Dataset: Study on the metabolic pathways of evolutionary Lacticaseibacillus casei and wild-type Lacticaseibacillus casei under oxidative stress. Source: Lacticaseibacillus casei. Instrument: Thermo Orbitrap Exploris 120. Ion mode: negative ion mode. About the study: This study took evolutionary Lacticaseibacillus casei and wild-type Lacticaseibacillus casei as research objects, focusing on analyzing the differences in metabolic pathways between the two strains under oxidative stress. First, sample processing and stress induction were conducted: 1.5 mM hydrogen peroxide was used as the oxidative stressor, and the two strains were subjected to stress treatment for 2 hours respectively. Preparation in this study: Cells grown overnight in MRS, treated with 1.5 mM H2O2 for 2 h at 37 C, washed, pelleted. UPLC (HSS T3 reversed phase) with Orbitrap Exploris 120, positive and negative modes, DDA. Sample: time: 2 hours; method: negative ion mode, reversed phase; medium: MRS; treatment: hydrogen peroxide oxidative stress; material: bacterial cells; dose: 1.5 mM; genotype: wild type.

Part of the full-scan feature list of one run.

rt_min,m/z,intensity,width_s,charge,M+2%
4.25,75.009,3.2e6,3,-,-
4.25,101.024,1.1e6,3,-,-
4.25,299.161,4.7e5,4,1,-
4.26,138.020,1.3e6,3,1,-
4.26,117.019,9.7e5,2,-,-
4.26,228.161,6.6e5,2,1,-
4.26,122.025,3.9e5,37,-,-
4.27,234.114,1.5e6,2,1,-
4.28,382.199,8.1e5,2,1,-
4.29,205.840,9.4e5,23,-,-
4.29,75.009,3.2e6,3,-,-
4.29,117.019,9.8e5,1,-,-
4.29,207.837,8.6e5,28,-,-
4.29,285.146,5.0e5,2,1,-
4.29,96.960,3.9e5,27,-,-
4.30,347.244,1.2e6,2,1,-
4.30,514.285,9.5e5,3,1,-
4.31,664.368,4.0e5,2,1,-
4.32,117.019,9.0e5,1,-,-
4.32,117.929,5.7e5,5,-,-
4.32,307.073,1.5e6,2,1,-
4.32,343.049,8.4e5,2,1,28
4.33,527.251,5.6e5,2,1,-
4.34,257.819,9.7e5,31,-,-
4.34,257.046,1.3e6,2,1,-
4.34,255.822,1.0e6,31,-,-
4.34,115.921,5.5e5,6,-,-
4.35,75.009,3.0e6,3,-,-
4.37,164.840,3.9e5,23,-,-
4.38,327.218,1.4e6,4,1,-
4.38,115.921,6.6e5,2,-,-
4.39,214.145,1.7e6,3,1,-
4.40,267.066,5.3e5,3,1,-
4.41,101.024,1.0e6,1,-,-
4.42,215.129,1.0e6,2,1,-
4.42,117.019,9.4e5,3,-,-
4.43,181.087,5.3e5,2,1,-
4.43,101.024,1.0e6,3,-,-
4.44,214.109,4.5e5,3,-,-
4.44,75.009,3.1e6,3,-,-
4.44,271.062,3.9e5,2,1,-
4.46,75.009,3.3e6,1,-,-
4.46,539.099,1.5e6,2,1,10
4.46,305.023,1.1e6,2,1,31
4.46,115.921,1.1e6,5,-,-
4.46,433.881,5.6e5,2,1,11
4.46,119.035,5.2e5,80,-,-
4.46,248.129,2.4e6,2,1,-
4.46,429.887,1.8e6,2,1,93
4.46,131.071,5.1e5,6,-,-
4.46,112.999,4.5e5,9,-,-
4.47,101.934,8.3e5,5,-,-
4.47,98.939,4.1e5,6,-,-
4.48,101.024,1.0e6,2,-,-
4.48,303.200,5.3e5,31,-,-
4.49,243.135,9.2e5,3,1,-
4.49,365.210,1.8e6,3,1,33
4.49,397.221,6.1e5,3,1,-
4.49,118.927,5.6e5,7,-,-
4.49,429.159,4.6e5,3,1,53
4.49,131.035,4.4e5,61,-,-
4.51,141.046,4.0e5,2,-,-
4.51,117.019,8.9e5,1,-,-
4.52,341.073,4.2e5,3,-,-
4.53,464.302,1.1e6,2,1,-
4.53,117.019,9.4e5,4,-,-
4.53,183.005,5.1e5,3,-,-
4.53,75.009,2.9e6,2,-,-
4.53,96.970,6.4e5,4,-,-
4.54,227.129,5.2e5,3,1,-
4.54,115.921,1.5e6,6,-,-
4.54,355.271,8.5e5,2,1,-
4.54,251.096,1.4e6,3,1,-
4.55,327.218,9.0e5,6,-,-
4.56,118.927,5.6e5,2,-,-
4.56,131.071,4.7e5,8,-,-
4.58,282.114,8.7e5,2,1,-
4.58,132.923,4.7e5,9,-,-
4.58,358.166,4.6e5,2,1,-
4.58,96.970,6.2e5,1,-,-
4.59,117.019,8.9e5,6,-,-
4.60,941.512,2.7e6,3,1,19
4.60,977.489,1.5e6,3,1,45
4.60,118.927,6.8e5,3,-,-
4.60,96.970,6.2e5,2,-,-
4.60,75.009,2.9e6,4,-,-
4.60,91.004,1.4e6,10,-,-
4.60,112.999,4.8e5,68,-,-
4.61,114.934,1.3e6,10,-,-
4.61,98.939,6.4e5,8,-,-
4.62,101.024,9.5e5,2,-,-
4.62,229.145,8.2e5,2,1,-
4.62,96.970,6.3e5,9,-,-
4.62,113.024,6.1e5,3,-,-
4.63,75.009,2.9e6,1,-,-
4.65,246.981,3.3e6,3,1,4
4.65,118.927,8.4e5,1,-,-
4.65,75.009,2.9e6,1,-,-
4.65,101.024,1.0e6,7,-,-
4.67,101.934,1.6e6,12,-,-
4.67,303.007,8.0e5,2,1,34
4.67,132.923,5.8e5,4,-,-
4.68,375.184,5.5e5,4,-,-
4.68,101.934,1.7e6,2,-,-
4.68,257.151,7.0e5,2,1,-
4.69,911.502,2.0e6,2,1,17
4.69,118.927,9.7e5,4,-,-
4.69,947.478,6.7e5,2,1,43
4.69,957.507,2.1e6,2,1,18
4.70,87.009,3.0e6,4,-,-
4.70,113.024,6.1e5,5,-,-
4.70,251.129,3.9e5,2,-,-
4.71,795.454,1.4e6,2,1,15
4.71,228.124,1.1e6,3,1,-
4.71,117.019,9.1e5,14,-,-
4.72,91.004,1.2e6,1,-,-
4.72,262.109,6.9e5,3,1,-
4.72,262.145,6.3e5,2,1,-
4.73,455.242,7.1e5,47,-,-
4.74,231.932,1.2e6,72,-,-
4.74,291.135,4.5e5,3,1,-
4.74,296.093,4.0e5,2,1,-
4.74,129.019,7.2e5,3,-,-
4.75,101.934,2.0e6,3,-,-
4.75,118.927,1.1e6,1,-,-
4.75,353.233,3.9e5,3,1,-
4.75,75.009,2.8e6,2,-,-
4.75,578.137,5.2e5,2,1,14
4.76,498.290,5.6e5,3,1,-
4.77,132.923,6.5e5,5,-,-
4.77,101.024,9.0e5,8,-,-
4.77,118.927,1.1e6,2,-,-
4.77,321.007,6.8e5,2,1,-
4.77,765.444,6.2e5,2,1,-
4.77,289.069,5.8e5,2,1,-
4.77,369.013,4.5e5,2,1,37
4.78,394.942,2.1e6,2,1,-
4.78,129.019,7.5e5,2,-,-
4.79,114.934,2.3e6,14,-,-
4.79,118.927,1.3e6,1,-,-
4.79,75.009,2.8e6,8,-,-
4.79,259.192,4.5e5,2,1,-
4.80,275.041,1.5e6,3,-,-
4.80,985.502,4.4e5,2,1,-
4.80,87.009,2.8e6,9,-,-
4.81,96.970,6.1e5,41,-,-
4.81,118.927,1.3e6,2,-,-
4.81,129.056,8.9e5,8,-,-
4.81,102.934,5.4e5,71,-,-
4.81,312.226,5.4e5,5,1,-
4.82,335.958,5.3e5,4,1,80
4.82,91.004,1.3e6,11,-,-
4.82,132.923,9.0e5,7,-,-
4.82,214.087,4.6e5,2,-,-
4.83,243.160,3.2e6,2,1,-
4.83,101.934,2.4e6,5,-,-
4.83,215.165,4.4e5,27,-,-
4.83,98.939,1.1e6,6,-,-
4.84,88.004,5.4e5,64,-,-
4.84,311.223,2.5e6,5,-,-
4.84,383.303,7.0e5,2,1,-
4.85,101.934,2.3e6,4,-,-
4.85,193.087,1.1e6,2,1,-
4.86,113.024,6.2e5,7,-,-
4.87,180.103,4.8e5,2,-,-
4.88,113.024,5.9e5,3,-,-
4.89,98.939,1.1e6,3,-,-
4.89,237.113,9.4e5,3,1,-
4.91,453.286,1.4e6,2,1,5
4.91,407.280,9.6e5,2,1,-
4.92,113.024,5.6e5,6,-,-
4.92,276.124,5.6e5,2,1,-
4.92,300.255,3.9e5,2,-,-
4.93,242.140,9.3e5,3,1,-
4.93,129.019,7.5e5,16,1,-
4.93,485.282,8.3e5,39,-,-
4.93,309.174,6.1e5,9,-,-
4.93,311.169,2.2e6,21,1,6
4.93,277.770,8.9e5,70,-,-
4.93,253.145,4.2e5,2,-,-
4.94,101.934,3.0e6,8,-,-
4.94,129.056,7.9e5,5,-,-
4.94,116.933,5.1e5,12,-,-
4.95,87.009,2.7e6,49,-,-
4.95,118.927,1.5e6,5,-,-
4.95,118.933,4.7e5,6,-,-
4.95,177.092,1.3e6,2,1,-
4.95,631.310,4.2e5,37,1,-
4.96,132.923,8.7e5,9,-,-
4.96,413.164,8.6e5,4,-,-
4.96,217.854,2.1e6,59,-,-
4.96,118.927,1.5e6,2,-,-
4.96,437.291,1.0e6,3,1,-
4.97,116.921,4.7e5,6,-,-
4.97,98.939,1.3e6,6,-,-
4.97,309.207,1.0e6,7,1,-
4.98,461.169,4.7e5,4,1,46
4.98,351.212,4.5e5,4,-,-
4.98,381.226,7.5e5,4,1,-
4.99,349.215,1.3e6,4,-,-
